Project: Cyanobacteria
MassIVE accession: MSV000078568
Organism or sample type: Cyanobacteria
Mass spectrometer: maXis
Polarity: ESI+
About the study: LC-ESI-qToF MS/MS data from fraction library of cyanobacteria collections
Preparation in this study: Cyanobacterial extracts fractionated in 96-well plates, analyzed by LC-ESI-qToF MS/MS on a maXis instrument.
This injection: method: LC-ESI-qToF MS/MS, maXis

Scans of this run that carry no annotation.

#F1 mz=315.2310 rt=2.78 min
154.053 32.57
199.062 30.27
209.160 30.85
215.143 28.57
239.088 79.42
251.047 28.57
254.048 29.13
255.110 28.57
265.962 29.13
313.213 100.00

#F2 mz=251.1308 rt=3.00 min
99.985 72.57
100.043 82.21
119.083 74.18
147.113 83.85
149.065 80.60
178.048 100.00
181.917 74.18
193.138 85.46
222.036 80.60
233.156 83.85

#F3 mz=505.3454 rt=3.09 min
138.033 47.38
281.135 100.00
286.087 66.31
293.029 52.62
303.165 57.90
311.068 52.62
398.898 52.62
424.991 53.70
427.300 50.54
436.436 51.58

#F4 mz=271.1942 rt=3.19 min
109.103 48.58
133.091 39.29
171.091 40.71
201.080 45.01
213.102 40.71
238.064 40.00
251.198 100.00
252.205 46.43
259.177 40.71
269.137 81.41

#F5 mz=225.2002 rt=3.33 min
58.049 32.55
100.111 40.82
104.993 40.82
123.114 91.12
137.096 36.08
155.986 30.77
179.107 100.00
207.034 43.78
207.139 31.37
210.013 34.33

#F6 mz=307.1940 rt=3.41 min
95.086 21.79
131.087 16.91
167.070 58.28
235.132 19.54
249.105 18.04
266.134 18.41
279.094 17.28
290.212 17.67
305.167 100.00
305.206 18.41

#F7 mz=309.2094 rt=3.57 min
101.003 34.76
135.042 36.17
136.973 33.34
137.089 39.01
144.095 33.34
245.191 34.76
275.196 45.40
307.162 37.61
307.188 100.00
307.229 58.88

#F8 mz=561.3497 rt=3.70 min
203.069 7.56
229.081 36.55
229.128 7.42
230.079 10.99
285.143 25.68
288.958 8.11
301.160 6.87
303.154 100.00
304.156 17.03
559.286 8.24

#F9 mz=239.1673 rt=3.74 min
107.048 90.35
109.111 83.91
113.067 90.35
123.913 100.00
142.048 87.11
178.946 93.55
187.147 87.11
200.009 90.35
223.170 95.18
229.020 85.48

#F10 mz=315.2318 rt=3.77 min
95.090 34.15
146.111 33.54
147.118 43.30
161.130 50.00
185.139 34.15
193.121 34.76
219.178 34.15
239.160 76.25
297.185 42.69
313.216 100.00

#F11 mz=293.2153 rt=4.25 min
102.094 16.67
142.121 16.15
160.132 100.00
184.991 14.06
206.140 21.09
273.061 17.45
275.169 14.85
275.196 16.67
291.188 22.14
291.224 33.85

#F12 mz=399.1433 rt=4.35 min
279.087 19.69
307.086 17.99
308.090 22.28
309.102 12.82
323.117 15.30
335.083 16.76
340.120 30.71
355.148 29.69
367.107 100.00
368.112 24.18

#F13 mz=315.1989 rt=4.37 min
127.111 47.02
132.066 43.67
153.051 44.51
164.195 49.57
183.789 42.83
249.192 44.51
256.964 41.99
275.241 45.35
290.201 46.19
313.209 100.00

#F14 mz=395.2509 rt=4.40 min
211.095 100.00
265.106 28.97
291.160 45.79
309.172 51.27
310.172 24.04
315.193 23.47
327.178 26.66
377.228 41.72
393.205 28.70
393.294 22.90

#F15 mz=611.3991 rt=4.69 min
227.095 17.13
239.095 100.00
257.105 70.26
258.111 22.55
275.115 47.36
276.118 14.73
307.158 36.77
325.168 78.61
326.174 16.25
343.179 42.19

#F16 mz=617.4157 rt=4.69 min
131.008 4.74
173.056 4.07
215.106 4.21
216.107 8.14
217.112 4.70
245.112 15.17
313.174 10.96
331.185 100.00
332.188 25.73
333.129 4.83

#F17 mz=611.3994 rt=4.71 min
209.084 17.97
239.095 72.90
257.105 100.00
275.115 66.06
307.158 63.67
308.162 19.01
325.168 97.07
326.173 17.97
343.178 41.02
439.231 18.18

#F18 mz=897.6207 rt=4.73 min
239.096 22.56
257.107 29.76
307.158 27.95
325.168 32.69
331.186 23.28
343.179 16.94
439.237 15.41
507.300 25.12
611.383 100.00
612.387 34.62

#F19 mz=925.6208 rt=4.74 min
233.110 9.11
245.114 7.82
257.113 10.63
313.174 30.81
331.184 21.92
353.166 22.24
639.379 100.00
640.386 32.59
641.388 11.35
922.010 33.64

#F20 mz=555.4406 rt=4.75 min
109.099 17.08
183.138 23.65
251.200 100.00
252.200 19.51
267.196 14.44
269.208 30.03
270.214 19.14
291.194 21.39
469.349 16.52
470.359 15.20

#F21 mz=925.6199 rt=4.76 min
245.111 16.66
257.112 36.30
313.174 35.01
331.186 33.72
353.169 28.86
639.381 100.00
640.384 38.53
641.389 11.91
922.010 24.55
923.007 18.20

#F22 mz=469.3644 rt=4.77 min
107.084 14.93
183.138 17.08
199.135 26.86
251.200 100.00
252.203 36.99
269.212 31.52
270.216 41.63
405.330 16.25
451.344 26.37
466.198 18.41

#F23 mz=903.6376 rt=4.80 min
245.112 12.36
257.111 25.98
313.175 33.74
314.181 5.83
331.185 100.00
332.188 21.48
612.377 5.60
615.369 5.33
617.399 54.88
618.404 23.71

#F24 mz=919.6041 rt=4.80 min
173.009 30.40
257.110 33.86
277.072 25.07
347.156 47.02
361.149 27.91
461.219 31.35
615.356 25.39
633.366 100.00
634.364 37.62
639.384 43.90

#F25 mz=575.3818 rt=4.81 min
149.096 4.72
233.092 19.27
235.130 8.45
289.153 100.00
290.158 13.67
291.191 26.86
292.205 4.03
307.164 12.83
309.203 81.64
310.208 21.09

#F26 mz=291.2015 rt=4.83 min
160.132 17.11
177.027 6.88
233.091 31.71
234.094 8.89
253.206 4.67
273.217 9.03
289.153 100.00

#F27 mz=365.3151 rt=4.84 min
105.070 35.34
141.092 34.28
155.105 31.08
217.197 48.41
291.191 40.63
309.200 35.69
347.292 45.59
348.296 39.92
349.309 100.00
350.313 43.10

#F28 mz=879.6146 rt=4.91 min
307.158 54.25
313.174 64.65
325.167 100.00
343.179 59.18
479.264 38.62
575.354 29.52
576.367 11.83
593.369 58.89
594.374 17.30
599.389 13.53

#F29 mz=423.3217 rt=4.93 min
155.105 25.10
235.209 20.05
275.200 43.86
371.295 20.59
387.287 56.14
389.303 27.27
405.301 100.00
406.299 26.19
407.314 44.60
408.308 22.93

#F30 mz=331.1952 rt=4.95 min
155.105 22.90
206.125 12.98
207.098 56.88
217.082 20.48
229.081 100.00
287.161 19.34
289.156 31.18
307.157 14.76
313.176 35.11
325.167 18.70

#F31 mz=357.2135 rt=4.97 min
149.057 10.26
150.066 7.34
190.098 7.26
211.062 7.26
216.113 6.34
229.121 33.03
233.111 8.01
270.159 100.00
271.165 13.60
287.157 5.67

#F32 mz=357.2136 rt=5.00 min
149.056 23.23
215.107 9.58
229.118 72.85
230.125 15.54
233.110 12.24
270.159 100.00
271.164 26.37
272.166 10.21
311.161 15.70
355.203 13.82

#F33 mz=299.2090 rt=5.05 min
119.086 100.00
143.081 73.44
147.077 58.58
161.134 57.79
183.121 59.37
187.149 60.95
227.137 69.56
257.250 63.31
281.189 65.62
283.203 78.11

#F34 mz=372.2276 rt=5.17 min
107.036 47.57
121.067 45.10
159.119 42.63
174.134 50.00
195.095 40.99
201.046 41.82
243.107 45.91
262.137 100.00
289.181 45.91
355.129 41.82

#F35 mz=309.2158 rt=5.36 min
149.060 8.96
179.067 100.00
180.070 7.73
200.809 6.27
207.098 10.75
220.097 6.49
233.194 5.60
253.153 6.49
275.200 7.39
276.693 6.27

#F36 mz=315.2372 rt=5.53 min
123.116 23.30
145.105 27.10
164.893 21.61
167.971 26.27
169.107 24.57
248.981 27.10
255.041 23.30
282.198 25.84
313.175 33.05
313.207 100.00

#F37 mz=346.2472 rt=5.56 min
121.078 22.45
137.063 58.15
169.128 27.54
186.138 21.94
249.148 100.00
249.186 25.00
267.160 25.51
271.241 26.03
295.187 56.64
303.205 33.67

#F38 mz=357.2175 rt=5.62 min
139.038 13.90
151.036 100.00
152.041 13.21
187.148 11.96
228.110 13.77
253.155 42.70
254.159 18.49
339.191 14.18
340.193 13.64
341.020 10.71

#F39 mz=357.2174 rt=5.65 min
119.085 9.87
151.037 100.00
152.047 15.45
186.100 7.14
218.980 7.92
221.153 7.53
229.161 8.05
241.119 7.66
253.147 7.01
339.193 7.92

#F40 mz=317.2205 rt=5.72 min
110.976 8.03
145.105 8.51
161.095 8.03
187.152 10.91
191.178 8.18
210.945 8.18
255.211 9.47
301.221 8.18
315.144 8.99
315.227 100.00

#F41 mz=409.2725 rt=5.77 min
125.023 17.37
203.063 13.17
203.179 18.21
211.092 100.00
231.217 14.57
325.177 13.17
358.016 13.17
361.920 14.29
371.167 13.17
391.247 24.94

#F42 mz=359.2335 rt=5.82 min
135.078 9.84
153.053 5.69
189.090 41.41
229.115 5.05
230.129 100.00
231.132 14.70
271.129 7.86
288.921 6.20
341.205 6.26
343.213 5.75

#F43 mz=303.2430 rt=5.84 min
119.086 55.14
133.100 33.73
137.128 33.33
173.135 36.11
183.119 33.33
189.166 33.33
257.188 41.26
285.220 55.14
286.225 34.12
301.214 100.00

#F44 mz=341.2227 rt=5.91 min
145.104 81.35
155.085 81.35
160.116 91.57
177.117 88.16
229.167 78.00
242.927 86.43
257.187 81.35
313.199 89.84
325.217 81.35
339.187 100.00

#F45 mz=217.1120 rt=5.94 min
131.044 65.39
133.044 57.72
160.101 56.42
161.130 55.12
170.976 51.30
175.038 51.30
185.102 64.09
195.055 51.30
198.052 56.42
215.086 100.00

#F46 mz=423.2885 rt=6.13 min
211.096 100.00
225.273 32.65
235.167 23.60
239.134 41.69
276.159 25.63
338.257 25.63
343.146 24.62
363.136 23.10
376.206 26.63
419.259 26.13

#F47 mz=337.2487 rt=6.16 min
145.102 12.58
149.093 100.00
183.142 12.28
194.128 26.73
205.086 13.01
222.157 15.17
263.159 19.21
275.152 19.21
314.142 19.08
319.222 18.21

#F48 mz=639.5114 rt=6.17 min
195.069 42.01
239.125 81.51
257.143 58.02
259.147 45.38
269.095 42.87
325.176 73.94
359.216 100.00
409.255 47.91
439.307 65.54
457.324 54.62

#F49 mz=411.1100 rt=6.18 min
95.096 48.58
149.133 67.86
195.175 35.71
227.069 40.71
255.219 42.86
256.090 40.01
312.102 40.01
337.237 100.00
368.181 38.56
409.224 46.43

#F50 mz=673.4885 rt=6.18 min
191.067 25.34
194.128 6.84
337.235 9.21
338.240 5.65
341.205 8.10
342.210 4.90
357.171 5.50
359.219 100.00
360.221 14.34
361.226 13.75

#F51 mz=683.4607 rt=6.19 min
246.107 47.68
257.145 100.00
264.130 48.62
372.169 56.09
387.891 45.80
404.258 60.76
426.281 54.20
439.330 47.68
498.204 48.62
572.142 46.74

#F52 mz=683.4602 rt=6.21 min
59.035 73.34
144.997 73.34
225.079 93.30
245.115 88.35
271.146 79.97
353.214 76.69
359.239 96.65
367.228 81.65
431.093 75.02
662.459 100.00

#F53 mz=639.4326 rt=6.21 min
60.004 80.56
163.081 52.44
191.073 100.00
208.949 47.56
267.094 48.54
301.143 53.41
301.170 45.64
337.229 47.56
358.174 47.56
360.222 61.15

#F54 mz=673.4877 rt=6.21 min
191.067 48.32
235.130 14.00
245.118 13.61
257.114 24.66
337.231 24.66
341.202 14.40
356.173 14.99
359.215 100.00
360.226 18.54
376.187 13.42

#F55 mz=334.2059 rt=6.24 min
165.097 5.37
192.138 19.40
235.130 100.00
263.231 5.19
319.222 8.59

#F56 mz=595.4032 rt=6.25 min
156.072 100.00
214.133 77.26
225.076 78.77
226.949 77.26
257.104 83.30
260.119 83.30
261.217 84.86
299.133 90.90
394.202 80.28
593.864 90.90

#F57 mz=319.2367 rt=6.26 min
97.074 49.04
159.118 51.94
160.133 58.64
162.180 50.00
181.085 48.09
193.159 54.81
221.146 75.98
276.040 48.09
303.228 100.00
317.237 69.26

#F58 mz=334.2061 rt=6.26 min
95.092 11.11
107.092 12.70
133.104 11.51
235.131 100.00
245.246 9.52
263.245 8.93
279.709 11.11
318.827 9.12
332.241 12.90
332.333 9.33

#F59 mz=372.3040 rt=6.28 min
105.068 84.82
122.095 100.00
135.083 36.06
183.845 37.98
239.080 43.03
272.202 34.17
286.216 43.65
287.227 48.08
308.868 34.79
334.137 34.79

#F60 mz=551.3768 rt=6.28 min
123.110 71.94
140.079 98.23
207.052 100.00
299.156 64.89
302.962 96.51
333.246 66.67
465.230 66.67
487.719 77.20
519.000 77.20
532.272 66.67
